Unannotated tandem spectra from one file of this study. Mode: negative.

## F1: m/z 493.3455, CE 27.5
96.9605(100), 61.9883(99), 350.7707(94), 215.9347(91), 209.0785(90)

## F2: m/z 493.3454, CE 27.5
61.9881(100), 59.0135(76), 69.9530(76), 174.8996(71)

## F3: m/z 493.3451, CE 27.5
59.0138(100), 493.3440(83), 471.3294(56), 96.9600(56), 90.9190(49), 137.8669(47)

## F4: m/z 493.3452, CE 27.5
319.9071(100), 464.0983(92), 113.2086(81), 71.2814(78), 376.0871(78), 85.1392(78), 64.2288(72), 70.8564(70)

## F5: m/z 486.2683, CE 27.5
337.2173(100), 88.0405(54), 486.2690(12), 338.2207(10), 163.1129(3), 309.2222(3), 147.0817(2), 187.1128(2), 161.0969(1), 149.0974(1), 279.1382(1), 280.1463(1)

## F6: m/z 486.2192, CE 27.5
61.9883(100), 287.1399(2), 288.1427(2), 59.0137(1), 124.0769(1), 450.1992(1)

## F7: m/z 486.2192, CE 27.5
61.9883(100), 287.1408(1), 288.1447(1)

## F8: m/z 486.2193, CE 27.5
61.9883(100), 69.5280(1)

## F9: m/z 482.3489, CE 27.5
410.3152(100), 61.9881(24), 353.2437(23), 409.3115(15), 327.0518(14), 447.0921(10), 352.2397(9), 346.3647(8), 125.0247(8), 129.0261(8)

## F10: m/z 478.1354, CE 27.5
61.9883(100), 59.0138(5), 57.0344(4), 71.0138(3), 101.0244(3), 99.0454(2), 74.0246(2), 85.0293(2), 185.0565(2), 141.0671(1), 143.0460(1), 197.1179(1)

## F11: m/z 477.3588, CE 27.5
78.9591(100), 59.0138(62), 152.9961(18), 171.0066(17), 281.2490(14), 96.9697(10), 96.9603(3), 131.9272(2), 226.0621(2)

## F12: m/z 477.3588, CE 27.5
78.9591(100), 59.0138(62), 152.9961(18), 171.0066(17), 281.2490(14), 96.9697(10), 96.9603(3), 131.9272(2), 226.0621(2)

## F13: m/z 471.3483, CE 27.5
471.3483(100), 409.3478(23), 393.3170(16), 116.9287(10), 427.3583(8), 377.2862(5), 115.9208(4), 453.3370(4), 410.3509(3), 394.3188(2), 99.9259(2), 409.2404(1), 409.4028(1), 428.3623(1)

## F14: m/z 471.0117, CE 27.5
320.9949(100), 244.9789(60), 114.9888(19), 226.9684(18), 246.9946(17), 126.9889(16), 154.9837(16), 170.9785(16), 182.9786(15), 230.9996(11), 321.9966(10), 102.9888(10), 188.9892(9), 86.9939(7)

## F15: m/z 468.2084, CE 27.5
61.9883(100), 289.0715(12), 59.0138(6), 135.0453(5), 315.0869(5), 109.0295(4), 123.0455(3), 137.0247(2), 245.0819(2), 125.0246(2), 173.0451(2), 151.0403(1), 203.0711(1), 71.0138(1)

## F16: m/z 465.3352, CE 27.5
69.1680(100), 69.1641(14), 123.0451(14), 242.1639(12), 59.0137(11), 80.2252(10), 135.2581(10), 103.7037(10), 125.5359(10), 99.5558(10), 65.4061(10)

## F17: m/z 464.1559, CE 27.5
61.9883(100), 59.0137(3), 78.9592(2), 205.8446(1)

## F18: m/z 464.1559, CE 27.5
61.9883(100), 59.0137(3), 319.2122(1)

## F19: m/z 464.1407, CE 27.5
61.9883(100), 344.0495(26), 374.0601(17), 59.0138(7), 149.0247(7), 343.0463(6), 150.0281(5), 167.0350(4), 125.0242(4), 143.0463(4), 314.0398(4), 373.0560(3), 121.0296(3), 302.0390(3)

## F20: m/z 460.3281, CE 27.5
61.9883(100), 435.2689(2), 121.7075(2), 71.5016(2), 74.2599(2), 101.8128(2), 65.4029(2)

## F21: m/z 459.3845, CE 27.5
459.3843(100), 70.3470(1)

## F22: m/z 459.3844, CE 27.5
459.3845(100)

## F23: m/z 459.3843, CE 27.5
459.3842(100), 116.9208(1)

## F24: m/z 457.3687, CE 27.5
457.3686(100), 70.0658(2), 399.3247(1)

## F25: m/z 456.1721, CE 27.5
61.9883(100), 59.0137(2), 71.0137(1)

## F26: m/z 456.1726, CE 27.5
61.9883(100), 59.0138(2), 311.0571(1)

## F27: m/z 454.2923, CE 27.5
61.9883(100)

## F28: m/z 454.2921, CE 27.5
61.9883(100)

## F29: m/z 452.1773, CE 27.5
61.9883(100), 227.1289(43), 183.1390(19), 165.1283(7), 389.1808(5), 227.1074(3), 184.1420(2), 228.1324(1), 444.8009(1), 52.9353(1)

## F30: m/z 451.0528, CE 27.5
96.9601(100), 191.0562(5), 353.0877(5), 135.0453(3), 179.0350(2), 79.9575(2)

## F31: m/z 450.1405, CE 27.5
61.9883(100), 59.0138(6), 109.0295(4), 329.0665(3), 288.1445(2), 341.0673(2), 71.0140(2), 173.0459(2), 177.0194(2), 289.0711(2), 244.1543(1), 123.0451(1), 135.0454(1), 161.0245(1)

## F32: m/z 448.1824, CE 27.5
61.9883(100), 328.0543(42), 358.0647(16), 59.0138(13), 327.0508(10), 299.0534(9), 300.0597(7), 298.0447(7), 285.0364(6), 133.0297(5), 286.0434(5), 329.0566(4), 389.2198(4), 357.0621(3)

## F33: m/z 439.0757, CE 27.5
96.9600(100), 96.9695(91), 78.9591(42), 79.9574(2), 70.0871(1)

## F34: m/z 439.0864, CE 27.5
96.9696(100), 78.9591(45), 96.9604(16), 149.0092(2), 439.0869(1)

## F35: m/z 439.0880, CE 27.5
96.9696(100), 96.9601(62), 78.9590(49), 79.9573(2), 439.0863(1)

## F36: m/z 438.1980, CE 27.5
61.9883(100), 59.0138(2)

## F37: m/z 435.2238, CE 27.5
59.0138(100), 303.2177(33), 61.9883(13), 71.0138(3), 304.2217(3), 85.0297(2), 60.0172(2), 89.0246(2), 101.0247(2), 87.0090(2), 73.0295(2), 341.0681(1), 93.0347(1), 173.0464(1)

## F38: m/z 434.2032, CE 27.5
61.9883(100), 59.0139(9), 272.0642(1)

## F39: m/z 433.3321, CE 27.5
433.3319(100), 152.9959(27), 78.9591(18), 59.0138(2), 96.9697(1), 171.0058(1)

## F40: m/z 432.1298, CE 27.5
61.9883(100), 312.0596(17), 284.0641(8), 311.0555(5), 59.0138(4), 342.0690(4), 283.0607(3), 335.1268(2), 117.0350(2), 148.0403(1), 313.0653(1), 324.0618(1), 118.0379(1), 161.0252(1)

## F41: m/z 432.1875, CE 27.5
61.9883(100), 312.0595(22), 284.0645(10), 59.0139(8), 342.0708(6), 311.0558(5), 283.0603(5), 282.0511(2), 324.0616(2), 117.0346(2), 313.0631(2), 167.0343(1), 71.0138(1), 269.0453(1)

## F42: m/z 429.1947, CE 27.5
115.9208(100), 100.9336(7), 116.9287(6), 116.9209(5), 172.9546(5), 99.9258(5), 429.1949(4), 132.9233(1)

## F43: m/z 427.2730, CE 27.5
59.0136(100), 96.9600(69), 409.0999(63), 196.9297(53), 134.9647(37)

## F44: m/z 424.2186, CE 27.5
59.0138(100), 61.9883(29), 60.0171(1)

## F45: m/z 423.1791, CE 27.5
423.1789(100), 220.7603(75), 101.8986(62), 57.0417(55)

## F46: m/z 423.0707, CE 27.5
96.9697(100), 78.9591(57), 137.0246(4), 59.0137(3), 285.0415(2), 329.1149(2), 261.0774(2), 285.1256(2), 119.0505(2), 163.0399(2), 178.0507(2), 423.0741(2), 113.0245(1), 249.0618(1)

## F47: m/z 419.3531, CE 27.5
419.3528(100), 69.3589(2), 96.9601(1)

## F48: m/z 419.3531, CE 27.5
419.3529(100), 69.3676(1)

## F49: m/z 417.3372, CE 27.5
417.3372(100), 59.0137(1)

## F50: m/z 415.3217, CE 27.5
415.3217(100)

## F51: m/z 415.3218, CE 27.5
415.3217(100), 69.1764(5), 317.2473(1), 249.9460(1)

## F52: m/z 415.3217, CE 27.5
415.3216(100), 339.2692(1), 71.0502(1)

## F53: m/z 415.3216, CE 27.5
415.3215(100)

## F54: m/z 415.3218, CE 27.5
415.3215(100), 71.0501(1), 355.2993(1)

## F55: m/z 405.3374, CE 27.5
405.3375(100), 61.9884(1), 96.9600(1)

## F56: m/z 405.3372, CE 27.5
405.3372(100), 61.9882(1), 59.0137(1)

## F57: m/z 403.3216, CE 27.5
403.3213(100), 61.9883(10), 62.9575(1), 171.0384(1), 191.8681(1)

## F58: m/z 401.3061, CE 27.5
401.3059(100), 121.0296(8), 313.0718(2), 145.0290(2), 59.0136(1), 387.3715(1), 70.1008(1), 117.8711(1), 357.0599(1)

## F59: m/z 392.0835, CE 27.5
61.9883(100), 167.0349(6), 123.0455(1), 135.0455(1)

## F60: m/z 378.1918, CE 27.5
61.9883(100), 315.1965(63), 96.9600(32), 297.1527(15), 299.2590(12), 59.0138(10), 79.9572(7), 290.9532(7), 329.7395(6), 66.0579(6), 357.1752(6), 188.2090(6), 60.9859(6)

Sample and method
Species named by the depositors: Tamarindus indica
Mass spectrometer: Q Exactive
Title: Reference metabolome of Tamarindus indica, several tissues, redundant spectra removed
